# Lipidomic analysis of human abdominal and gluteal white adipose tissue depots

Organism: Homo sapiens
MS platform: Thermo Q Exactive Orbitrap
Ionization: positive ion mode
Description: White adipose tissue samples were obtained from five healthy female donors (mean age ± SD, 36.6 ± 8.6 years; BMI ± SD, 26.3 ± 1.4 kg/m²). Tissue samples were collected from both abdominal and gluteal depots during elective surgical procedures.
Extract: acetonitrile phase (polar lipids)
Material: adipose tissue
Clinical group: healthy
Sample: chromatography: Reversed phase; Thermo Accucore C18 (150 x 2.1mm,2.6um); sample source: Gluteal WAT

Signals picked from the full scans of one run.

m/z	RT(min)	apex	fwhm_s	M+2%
284.939	33.44	4.1e4	63	-
292.943	33.44	3.7e4	63	-
456.944	33.44	3.4e4	77	-
357.956	33.44	3.4e4	57	-
316.929	33.44	2.3e4	57	-
668.777	33.44	2.3e4	30	-
338.925	33.44	2.0e4	30	-
504.392	33.44	2.0e4	46	-
257.978	33.44	1.9e4	19	-
752.873	33.44	1.9e4	35	-
369.926	33.44	1.6e4	27	-
464.875	33.48	7.0e4	71	-
315.909	33.48	2.8e4	57	-
275.278	33.48	2.4e4	90	-
752.742	33.48	2.2e4	27	-
696.727	33.48	2.0e4	33	-
374.255	33.48	2.0e4	27	-
770.485	33.48	2.0e4	11	-
526.846	33.48	1.9e4	19	-
527.834	33.53	2.5e4	71	-
279.033	33.53	2.4e4	60	-
459.848	33.53	2.2e4	63	-
616.767	33.53	2.1e4	49	-
379.938	33.53	2.0e4	44	-
670.564	33.53	1.6e4	27	-
554.796	33.57	5.9e4	84	-
546.866	33.57	3.3e4	57	-
600.789	33.57	2.3e4	27	-
594.833	33.57	2.3e4	35	-
296.865	33.57	2.3e4	52	-
414.897	33.57	2.1e4	52	-
758.758	33.57	2.1e4	36	-
306.872	33.57	1.8e4	25	-
290.270	33.57	1.7e4	49	-
684.754	33.62	2.5e4	68	-
484.895	33.62	2.3e4	35	-
325.918	33.62	2.2e4	52	-
440.811	33.62	2.2e4	95	-
504.819	33.62	2.2e4	52	-
445.961	33.62	2.0e4	49	-
496.824	33.62	2.0e4	87	-
332.207	33.62	2.0e4	74	-
571.787	33.62	1.8e4	33	-
623.063	33.67	5.1e4	60	-
486.809	33.67	3.9e4	55	-
295.153	33.67	1.5e4	25	-
376.872	33.71	2.9e4	63	-
292.986	33.71	2.5e4	63	-
436.930	33.71	2.1e4	47	-
531.410	33.71	1.8e4	47	-
313.164	33.71	1.6e4	14	-
542.824	33.76	2.4e4	60	-
295.191	33.76	1.8e4	19	-
288.862	33.76	1.7e4	30	-
532.860	33.80	1.1e5	11	-
436.343	33.80	3.2e4	87	-
376.234	33.80	1.9e4	19	-
318.192	33.80	1.8e4	41	-
304.176	33.80	1.5e4	17	-
370.916	33.85	2.5e4	66	-
540.910	33.85	1.8e4	63	-
639.774	33.85	1.7e4	22	-
337.236	33.85	1.6e4	25	-
519.905	33.89	2.1e4	38	-
433.898	33.89	2.0e4	79	-
527.870	33.89	1.8e4	22	-
598.506	33.89	1.8e4	38	-
659.585	33.94	2.3e4	30	-
368.265	33.94	2.1e4	76	-
334.223	33.94	1.9e4	33	-
283.155	33.94	1.7e4	47	-
552.396	33.94	1.7e4	16	-
475.311	33.99	2.2e4	30	-
344.280	33.99	2.1e4	103	-
346.223	34.03	1.9e4	33	-
384.296	34.03	1.7e4	49	-
618.772	34.03	1.6e4	19	-
255.123	34.03	1.5e4	38	-
674.412	34.08	2.0e4	19	-
696.440	34.08	1.9e4	55	-
430.875	34.12	2.8e4	84	-
637.405	34.12	2.7e4	49	-
432.239	34.12	2.0e4	38	-
504.391	34.12	1.9e4	27	-
301.164	34.12	1.8e4	52	-
592.374	34.17	1.7e4	19	-
346.010	34.21	1.8e4	35	-
298.202	34.26	1.8e4	19	-
360.239	34.26	1.7e4	24	-
360.151	34.26	1.6e4	11	-
639.775	34.31	1.9e4	25	-
297.170	34.35	2.6e4	98	-
374.255	34.35	1.8e4	19	-
659.751	34.39	2.8e4	27	-
642.532	34.39	1.8e4	11	-
652.246	34.44	2.3e4	27	-
295.153	34.44	1.7e4	27	-
447.349	34.44	1.6e4	24	-
532.386	34.49	2.2e4	51	-
314.197	34.49	2.1e4	62	-
308.208	34.49	2.0e4	32	-
484.345	34.49	2.0e4	27	-
419.883	34.49	1.9e4	22	-
438.380	34.53	1.8e4	52	-
354.249	34.53	1.7e4	24	-
696.788	34.57	2.4e4	43	-
379.918	34.62	1.9e4	41	-
264.196	34.62	1.7e4	27	-
388.270	34.66	2.0e4	35	-
580.920	34.71	2.1e4	24	-
618.772	34.71	1.9e4	11	-
432.239	34.71	1.9e4	11	-
261.132	34.71	1.8e4	24	-
324.239	34.75	1.7e4	16	-
